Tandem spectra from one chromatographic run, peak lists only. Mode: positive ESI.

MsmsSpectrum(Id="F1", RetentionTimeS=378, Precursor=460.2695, ions=[(136.084, 83), (135.080, 526), (133.061, 46), (129.054, 57), (120.088, 97), (119.086, 999), (107.088, 128)])

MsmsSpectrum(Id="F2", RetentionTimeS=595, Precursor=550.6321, ions=[(550.629, 999), (548.045, 52), (494.003, 76), (282.286, 45), (281.298, 67)])

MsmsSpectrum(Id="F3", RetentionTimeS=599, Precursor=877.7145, ions=[(877.725, 999), (621.483, 58), (601.512, 44), (600.511, 70), (600.459, 51), (599.504, 117), (577.509, 95), (576.499, 85), (575.497, 117), (307.263, 55)])

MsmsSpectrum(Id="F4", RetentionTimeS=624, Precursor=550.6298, ions=[(550.629, 999)])

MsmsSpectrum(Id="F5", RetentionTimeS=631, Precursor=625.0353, ions=[(623.032, 185), (622.029, 999), (540.007, 101), (477.989, 40)])

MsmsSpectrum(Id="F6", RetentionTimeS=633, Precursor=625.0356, ions=[(623.032, 185), (622.029, 999), (540.006, 100)])

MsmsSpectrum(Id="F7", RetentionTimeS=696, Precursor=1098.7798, ions=[(1098.780, 539), (1096.805, 76), (875.580, 43), (821.608, 41), (327.201, 55), (309.273, 71), (308.266, 170), (307.264, 999), (283.177, 59), (263.234, 261), (245.228, 111), (239.150, 45), (195.123, 58), (177.110, 64), (135.116, 51), (133.085, 166)])

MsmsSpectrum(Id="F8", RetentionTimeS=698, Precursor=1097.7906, ions=[(1007.652, 50), (865.635, 80), (821.606, 51), (629.421, 56), (439.348, 49), (325.272, 46), (309.275, 44), (308.267, 201), (307.264, 999), (263.236, 214), (245.224, 89), (239.149, 48), (207.177, 45), (177.110, 91), (133.086, 122), (111.116, 47), (109.103, 51), (89.061, 46)])

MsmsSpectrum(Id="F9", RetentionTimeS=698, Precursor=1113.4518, ions=[(1113.450, 454), (1055.429, 45), (927.071, 45), (926.550, 60), (821.607, 58), (351.287, 46), (309.277, 90), (308.268, 276), (307.264, 999), (283.174, 54), (281.251, 78), (264.244, 47), (263.237, 230), (245.226, 144), (239.151, 80), (195.124, 111), (177.112, 50), (133.085, 96)])

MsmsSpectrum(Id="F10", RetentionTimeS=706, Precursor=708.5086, ions=[(665.455, 115), (664.459, 467), (663.457, 999), (609.403, 115), (608.392, 380), (607.392, 927), (607.304, 62), (553.339, 54), (552.335, 358), (551.329, 733), (496.271, 208), (495.266, 581), (439.203, 97)])

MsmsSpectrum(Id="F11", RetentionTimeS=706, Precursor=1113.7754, ions=[(1113.785, 466), (1112.103, 42), (821.616, 62), (308.268, 249), (307.264, 999), (289.255, 46), (283.177, 54), (263.237, 214), (245.226, 123), (239.148, 103), (195.124, 55), (177.114, 63), (161.134, 48), (133.086, 137)])

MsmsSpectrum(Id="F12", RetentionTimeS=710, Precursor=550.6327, ions=[(550.630, 999), (550.542, 39), (549.250, 39)])

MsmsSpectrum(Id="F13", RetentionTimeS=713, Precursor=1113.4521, ions=[(1113.446, 545), (1111.839, 55), (1111.319, 54), (1109.790, 55), (865.624, 45), (309.271, 79), (308.265, 240), (307.263, 999), (283.177, 45), (281.245, 49), (263.234, 153), (245.226, 123), (239.149, 50), (177.113, 85), (137.132, 48), (133.087, 138), (123.120, 42), (83.086, 44)])

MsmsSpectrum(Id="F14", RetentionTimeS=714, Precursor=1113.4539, ions=[(1113.451, 526), (953.681, 55), (926.556, 40), (866.635, 45), (865.638, 62), (821.610, 62), (657.368, 43), (309.274, 50), (308.267, 276), (307.262, 999), (283.176, 65), (264.236, 72), (263.237, 264), (245.227, 125), (239.151, 67), (195.123, 51), (177.113, 68), (133.084, 103)])

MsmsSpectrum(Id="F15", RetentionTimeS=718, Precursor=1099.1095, ions=[(1099.107, 615), (1097.302, 88), (1096.807, 101), (866.648, 48), (865.640, 68), (325.274, 46), (309.275, 84), (308.268, 231), (307.264, 999), (307.218, 47), (263.236, 197), (246.231, 57), (245.226, 132), (239.150, 55), (177.111, 68), (165.090, 51), (147.115, 53), (133.088, 98)])

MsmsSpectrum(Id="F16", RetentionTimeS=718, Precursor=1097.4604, ions=[(1094.428, 55), (1094.106, 67), (1093.777, 73), (909.658, 48), (821.608, 57), (309.274, 80), (308.266, 215), (307.263, 999), (264.245, 56), (263.237, 281), (246.232, 51), (245.228, 59), (195.123, 77), (189.166, 49), (165.126, 46), (165.092, 53), (133.088, 86), (89.061, 73)])

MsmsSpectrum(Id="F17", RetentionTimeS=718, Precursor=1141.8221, ions=[(1141.829, 231), (1138.136, 66), (1084.427, 43), (919.573, 55), (865.645, 42), (701.400, 43), (351.294, 52), (308.267, 192), (307.264, 999), (263.239, 235), (245.224, 122), (239.149, 102), (177.111, 49), (165.124, 41), (165.090, 52), (149.135, 65), (133.082, 70), (121.098, 50)])

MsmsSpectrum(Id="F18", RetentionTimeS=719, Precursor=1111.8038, ions=[(1109.784, 46), (1108.823, 130), (1108.457, 60), (1108.330, 107), (1107.806, 48), (909.667, 48), (865.631, 69), (821.621, 63), (308.267, 234), (307.263, 999), (307.219, 51), (281.244, 45), (263.236, 178), (245.226, 81), (239.146, 77), (195.121, 46), (177.112, 49), (133.087, 173)])

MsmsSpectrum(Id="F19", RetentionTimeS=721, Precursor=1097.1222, ions=[(1094.096, 44), (1093.778, 63), (1093.448, 66), (909.657, 49), (865.631, 68), (309.274, 54), (308.265, 138), (307.262, 999), (289.249, 51), (264.241, 43), (263.238, 142), (245.229, 157), (195.120, 61), (177.111, 60), (149.136, 49), (147.117, 59), (133.085, 135), (89.060, 42)])

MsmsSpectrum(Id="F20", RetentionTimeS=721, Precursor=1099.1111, ions=[(1099.109, 522), (1097.461, 52), (1097.314, 105), (1096.802, 124), (909.666, 51), (882.539, 47), (866.652, 51), (585.395, 55), (327.199, 49), (309.271, 94), (308.267, 216), (307.264, 999), (263.236, 231), (245.227, 141), (239.149, 95), (177.113, 74), (163.147, 53), (133.088, 112)])

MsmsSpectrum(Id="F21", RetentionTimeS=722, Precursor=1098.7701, ions=[(1098.778, 571), (1096.801, 91), (866.641, 47), (865.630, 53), (821.597, 45), (309.274, 70), (308.267, 202), (307.263, 999), (283.174, 49), (264.242, 74), (263.238, 208), (245.226, 164), (239.146, 53), (177.111, 44), (163.150, 63), (151.146, 42), (133.084, 118), (95.086, 45)])

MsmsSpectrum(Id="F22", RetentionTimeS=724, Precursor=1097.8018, ions=[(1097.805, 205), (1040.058, 47), (882.535, 48), (866.633, 44), (309.271, 58), (308.266, 215), (307.263, 999), (264.244, 59), (263.237, 258), (245.224, 127), (239.151, 61), (177.112, 90), (133.086, 136), (110.102, 44)])

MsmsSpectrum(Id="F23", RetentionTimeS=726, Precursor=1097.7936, ions=[(1097.806, 150), (1094.761, 47), (910.677, 48), (909.689, 42), (865.633, 64), (821.613, 45), (309.277, 51), (308.266, 254), (307.264, 999), (283.174, 55), (264.240, 67), (263.237, 150), (245.227, 116), (239.149, 56), (195.122, 44), (193.161, 42), (177.113, 47), (133.085, 97)])

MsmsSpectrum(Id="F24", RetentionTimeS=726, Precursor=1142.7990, ions=[(1140.827, 113), (1084.769, 81), (1084.420, 47), (904.545, 51), (333.276, 43), (309.278, 73), (308.268, 155), (307.263, 999), (281.249, 65), (264.238, 49), (263.235, 135), (245.229, 62), (239.150, 85), (195.123, 116), (177.112, 77), (133.089, 110), (109.102, 50), (89.060, 65)])

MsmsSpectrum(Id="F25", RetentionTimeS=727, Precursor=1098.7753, ions=[(1098.774, 602), (1096.797, 74), (865.634, 80), (629.424, 47), (327.203, 66), (321.236, 44), (309.270, 57), (308.268, 200), (307.264, 999), (283.177, 51), (263.236, 198), (245.227, 56), (239.150, 73), (179.178, 47), (177.114, 76), (133.087, 100), (89.059, 72)])

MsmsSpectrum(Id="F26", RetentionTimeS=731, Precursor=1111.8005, ions=[(1111.809, 51), (1109.824, 44), (1109.335, 48), (1108.804, 75), (1108.330, 111), (1107.782, 65), (351.293, 49), (308.266, 177), (307.263, 999), (283.176, 70), (263.239, 115), (245.225, 63), (239.153, 79), (133.086, 125), (123.117, 47), (89.059, 50)])

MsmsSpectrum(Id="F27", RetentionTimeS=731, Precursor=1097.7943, ions=[(1097.801, 156), (909.660, 48), (865.643, 78), (821.610, 54), (311.293, 46), (309.279, 76), (308.267, 175), (307.263, 999), (283.173, 49), (264.244, 41), (263.236, 224), (245.227, 85), (239.149, 97), (177.165, 43), (177.110, 43), (161.130, 49), (133.089, 65), (89.058, 52)])

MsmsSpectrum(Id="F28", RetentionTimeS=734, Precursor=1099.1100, ions=[(1099.108, 759), (1097.294, 84), (1096.805, 111), (1007.651, 51), (999.356, 67), (909.663, 54), (865.638, 57), (821.602, 61), (309.274, 71), (308.268, 333), (307.263, 999), (283.175, 78), (263.238, 204), (245.224, 154), (239.148, 63), (177.112, 65), (175.148, 50), (133.087, 86)])

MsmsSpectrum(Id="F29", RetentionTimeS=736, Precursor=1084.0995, ions=[(1084.101, 563), (1082.435, 51), (909.661, 56), (585.393, 47), (309.278, 57), (308.268, 222), (307.262, 999), (283.177, 60), (264.242, 64), (263.239, 139), (245.229, 106), (239.148, 43), (195.125, 59), (163.147, 54), (133.086, 71), (109.099, 67), (95.086, 48), (89.060, 82)])

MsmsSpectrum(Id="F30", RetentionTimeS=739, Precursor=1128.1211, ions=[(1128.127, 457), (1022.661, 46), (865.631, 41), (821.589, 48), (309.269, 51), (308.269, 135), (307.264, 999), (263.238, 141), (245.229, 129), (239.147, 90), (177.115, 63), (133.082, 67), (123.115, 40), (109.101, 47), (97.099, 44), (89.060, 68)])

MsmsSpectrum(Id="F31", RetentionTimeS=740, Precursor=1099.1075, ions=[(1099.107, 582), (1097.296, 173), (1096.798, 114), (1008.660, 45), (909.655, 63), (865.649, 56), (794.477, 42), (309.274, 82), (308.269, 305), (307.263, 999), (283.175, 63), (263.238, 294), (245.228, 160), (239.148, 75), (195.124, 70), (177.112, 60), (151.151, 50), (133.086, 109)])

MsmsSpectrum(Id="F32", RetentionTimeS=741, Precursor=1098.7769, ions=[(1098.782, 449), (1096.801, 67), (909.667, 83), (351.299, 57), (309.275, 86), (308.268, 173), (307.264, 999), (263.237, 198), (246.230, 44), (245.227, 122), (239.151, 68), (195.122, 49), (177.109, 54), (165.165, 45), (163.147, 47), (151.146, 41), (147.117, 43), (133.086, 120)])

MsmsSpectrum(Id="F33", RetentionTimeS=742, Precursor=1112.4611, ions=[(1112.451, 45), (1110.816, 46), (1110.745, 50), (1109.461, 65), (1109.334, 47), (1108.762, 73), (1108.329, 44), (953.690, 48), (909.671, 43), (866.636, 62), (821.613, 64), (308.266, 287), (307.264, 999), (263.235, 234), (239.150, 49), (183.139, 45), (179.181, 42), (133.086, 161)])

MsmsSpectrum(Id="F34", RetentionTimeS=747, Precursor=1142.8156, ions=[(1142.817, 462), (1140.831, 58), (309.277, 48), (308.269, 188), (307.264, 999), (264.236, 41), (263.238, 242), (245.226, 72), (239.150, 65), (193.159, 46), (188.102, 53), (133.089, 51), (123.120, 46), (89.059, 42)])

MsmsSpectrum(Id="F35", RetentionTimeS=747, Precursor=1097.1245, ions=[(1093.809, 71), (1093.766, 72), (1093.442, 88), (909.673, 48), (865.640, 106), (821.615, 48), (787.520, 45), (351.284, 62), (309.276, 69), (308.268, 285), (307.264, 999), (283.171, 50), (281.247, 47), (264.235, 51), (263.238, 340), (245.227, 150), (195.122, 86), (133.086, 243)])

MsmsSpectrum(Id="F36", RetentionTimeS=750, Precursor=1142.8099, ions=[(1142.812, 456), (1140.839, 85), (1140.790, 77), (971.604, 52), (717.482, 51), (309.278, 64), (308.270, 213), (307.265, 999), (264.241, 53), (263.238, 275), (245.225, 72), (177.110, 41), (151.101, 52), (133.086, 89)])

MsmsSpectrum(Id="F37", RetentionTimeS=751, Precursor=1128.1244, ions=[(1128.125, 554), (909.689, 50), (308.267, 177), (307.264, 999), (283.174, 46), (263.237, 172), (245.227, 123), (239.150, 99), (179.177, 76), (133.086, 63), (121.099, 42), (109.100, 41)])

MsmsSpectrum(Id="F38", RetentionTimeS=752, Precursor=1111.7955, ions=[(1109.326, 67), (1108.828, 113), (1108.454, 77), (1108.348, 99), (1108.307, 88), (1108.114, 63), (1107.783, 89), (821.613, 114), (327.202, 69), (308.267, 297), (307.263, 999), (283.174, 57), (281.249, 77), (263.237, 184), (245.226, 138), (239.143, 62), (177.113, 93), (133.087, 151)])

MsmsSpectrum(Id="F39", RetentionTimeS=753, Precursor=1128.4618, ions=[(1128.462, 588), (1126.791, 53), (865.644, 55), (822.622, 58), (821.604, 44), (309.274, 49), (308.266, 228), (307.263, 999), (283.177, 127), (263.237, 141), (245.231, 65), (239.151, 66), (195.123, 99), (193.160, 65), (177.112, 52), (151.112, 45), (133.084, 112), (123.119, 74)])

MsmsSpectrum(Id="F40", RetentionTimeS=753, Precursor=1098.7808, ions=[(1098.779, 633), (1096.804, 115), (865.638, 63), (821.612, 51), (787.514, 53), (585.402, 70), (309.273, 59), (308.267, 232), (307.262, 999), (283.175, 87), (264.241, 50), (263.234, 255), (245.225, 159), (239.147, 76), (195.124, 60), (177.114, 63), (149.131, 50), (133.086, 142)])

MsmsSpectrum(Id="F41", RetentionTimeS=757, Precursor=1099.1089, ions=[(1099.112, 611), (1097.308, 100), (1096.789, 144), (866.642, 41), (865.634, 62), (585.401, 44), (327.203, 44), (321.234, 46), (308.267, 305), (307.263, 999), (283.177, 98), (264.240, 52), (263.237, 267), (245.224, 102), (239.151, 66), (177.116, 106), (133.087, 139), (95.086, 47)])

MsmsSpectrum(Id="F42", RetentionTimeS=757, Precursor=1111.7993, ions=[(1109.823, 54), (1108.834, 93), (1108.453, 92), (1108.337, 79), (1108.105, 102), (822.610, 47), (821.607, 60), (327.203, 74), (309.272, 50), (308.267, 182), (307.265, 999), (283.173, 64), (263.236, 191), (245.225, 97), (177.112, 46), (133.085, 83), (109.102, 63), (89.059, 81)])

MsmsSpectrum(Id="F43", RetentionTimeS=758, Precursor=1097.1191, ions=[(1095.441, 57), (1094.115, 51), (1093.790, 51), (1093.420, 67), (1093.100, 80), (866.637, 68), (865.640, 77), (585.396, 69), (309.268, 64), (308.269, 254), (307.263, 999), (307.216, 85), (283.177, 49), (281.249, 66), (263.236, 164), (245.228, 128), (177.113, 98), (133.086, 101)])

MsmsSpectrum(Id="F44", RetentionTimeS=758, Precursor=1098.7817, ions=[(1098.777, 564), (1096.795, 143), (821.622, 42), (541.370, 45), (309.277, 96), (308.267, 182), (307.264, 999), (305.245, 41), (289.254, 41), (281.243, 41), (264.245, 60), (263.237, 247), (245.224, 88), (195.114, 41), (137.133, 44), (133.087, 79), (109.103, 55), (89.060, 52)])

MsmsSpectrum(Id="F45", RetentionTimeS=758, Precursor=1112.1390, ions=[(1109.347, 47), (1108.816, 101), (1108.445, 95), (1108.311, 56), (909.662, 45), (866.641, 60), (865.633, 89), (309.276, 45), (308.268, 280), (307.265, 999), (264.244, 59), (263.236, 196), (245.228, 129), (239.149, 121), (195.124, 73), (177.112, 60), (133.087, 102), (89.061, 61)])

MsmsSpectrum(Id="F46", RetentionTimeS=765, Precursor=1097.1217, ions=[(1093.760, 53), (1093.453, 54), (1093.103, 81), (909.651, 60), (865.649, 74), (821.620, 74), (585.412, 55), (327.196, 56), (308.266, 236), (307.262, 999), (283.176, 70), (263.236, 230), (245.229, 114), (239.148, 74), (165.093, 60), (133.087, 124), (89.061, 56), (81.073, 56)])

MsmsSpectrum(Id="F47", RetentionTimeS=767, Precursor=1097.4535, ions=[(909.666, 61), (866.639, 59), (865.641, 60), (821.618, 82), (541.367, 59), (309.277, 55), (308.266, 281), (307.264, 999), (281.257, 58), (263.235, 208), (245.226, 142), (239.148, 68), (195.124, 74), (189.160, 57), (177.111, 72), (133.086, 110), (97.100, 81), (89.060, 67)])

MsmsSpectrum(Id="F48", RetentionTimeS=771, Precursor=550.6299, ions=[(550.630, 999), (298.350, 30)])

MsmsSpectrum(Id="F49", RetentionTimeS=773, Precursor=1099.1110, ions=[(1099.112, 789), (1097.300, 155), (1096.799, 143), (1007.648, 60), (909.660, 97), (866.638, 63), (865.648, 50), (585.395, 51), (309.274, 50), (308.265, 326), (307.263, 999), (283.177, 50), (263.238, 245), (245.228, 67), (239.149, 61), (207.176, 46), (195.123, 54), (133.086, 125)])

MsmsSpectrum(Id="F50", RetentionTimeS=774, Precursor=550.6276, ions=[(550.630, 999)])

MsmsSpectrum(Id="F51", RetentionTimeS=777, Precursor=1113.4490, ions=[(1113.450, 511), (1111.824, 73), (1110.830, 45), (1109.830, 46), (866.642, 47), (821.607, 55), (309.270, 52), (308.267, 223), (307.264, 999), (263.237, 187), (245.225, 123), (239.147, 89), (195.126, 72), (177.112, 78), (147.116, 41), (133.085, 169), (89.064, 48)])

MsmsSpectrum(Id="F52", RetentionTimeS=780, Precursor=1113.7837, ions=[(1113.787, 723), (1054.775, 43), (909.658, 46), (865.643, 56), (822.608, 50), (821.608, 72), (481.264, 46), (309.280, 49), (308.265, 275), (307.263, 999), (281.252, 52), (264.241, 64), (263.235, 170), (245.227, 124), (239.146, 48), (195.123, 96), (177.112, 47), (133.086, 204)])

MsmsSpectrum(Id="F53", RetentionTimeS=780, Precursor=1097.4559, ions=[(865.637, 72), (821.615, 52), (629.422, 47), (309.276, 110), (308.265, 170), (307.264, 999), (283.174, 88), (281.248, 45), (264.240, 83), (263.238, 187), (245.226, 107), (239.150, 72), (179.144, 47), (177.111, 51), (165.127, 40), (133.087, 127), (109.102, 42)])

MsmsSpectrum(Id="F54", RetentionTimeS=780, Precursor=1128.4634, ions=[(1128.462, 521), (1126.794, 41), (308.266, 162), (307.264, 999), (283.174, 73), (264.241, 61), (263.239, 177), (245.227, 162), (239.150, 56), (195.123, 76), (133.087, 103), (123.119, 57), (95.087, 40), (89.061, 56)])

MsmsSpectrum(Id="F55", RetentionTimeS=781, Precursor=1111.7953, ions=[(1109.340, 74), (1109.116, 82), (1108.821, 95), (1108.329, 140), (1108.113, 53), (865.631, 57), (308.268, 208), (307.263, 999), (283.175, 84), (281.249, 53), (264.246, 48), (263.236, 190), (245.229, 109), (239.151, 108), (177.112, 61), (151.111, 53), (133.087, 150), (89.060, 75)])

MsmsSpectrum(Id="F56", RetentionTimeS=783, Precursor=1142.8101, ions=[(1142.821, 380), (1140.825, 76), (1138.800, 43), (327.203, 48), (325.272, 44), (308.266, 240), (307.263, 999), (289.252, 58), (263.239, 302), (245.227, 68), (239.149, 86), (195.125, 73), (135.116, 40), (133.086, 170), (123.116, 53)])

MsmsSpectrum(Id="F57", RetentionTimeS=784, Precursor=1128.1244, ions=[(1128.124, 395), (1070.086, 45), (948.577, 55), (865.616, 52), (838.493, 46), (351.297, 51), (308.263, 187), (307.263, 999), (281.252, 48), (263.233, 206), (245.225, 133), (239.144, 44), (177.113, 61), (166.091, 54), (133.086, 100), (123.120, 48), (109.103, 45), (95.085, 46)])

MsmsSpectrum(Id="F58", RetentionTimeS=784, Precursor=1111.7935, ions=[(1109.328, 52), (1108.808, 114), (1108.310, 86), (1108.108, 92), (1107.817, 89), (927.057, 58), (926.555, 61), (821.609, 64), (309.277, 60), (308.268, 166), (307.264, 999), (283.173, 66), (263.235, 169), (245.226, 135), (239.148, 114), (195.124, 77), (133.083, 89), (89.061, 74)])

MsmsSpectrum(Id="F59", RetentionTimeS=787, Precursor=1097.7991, ions=[(1097.804, 154), (1094.101, 51), (1040.074, 49), (865.623, 57), (821.609, 50), (308.267, 147), (307.264, 999), (305.253, 43), (283.176, 51), (263.237, 187), (263.211, 52), (245.226, 140), (195.130, 51), (189.161, 43), (161.129, 41), (133.085, 88), (123.117, 56)])

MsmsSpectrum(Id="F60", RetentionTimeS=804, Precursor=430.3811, ions=[(430.380, 295), (226.893, 57), (205.127, 92), (166.094, 149), (166.074, 43), (165.091, 999), (164.085, 266), (137.093, 50)])

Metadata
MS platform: maXis
Method: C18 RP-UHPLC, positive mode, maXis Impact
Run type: blank
Data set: GFOP - Food - Plate15 grain
MassIVE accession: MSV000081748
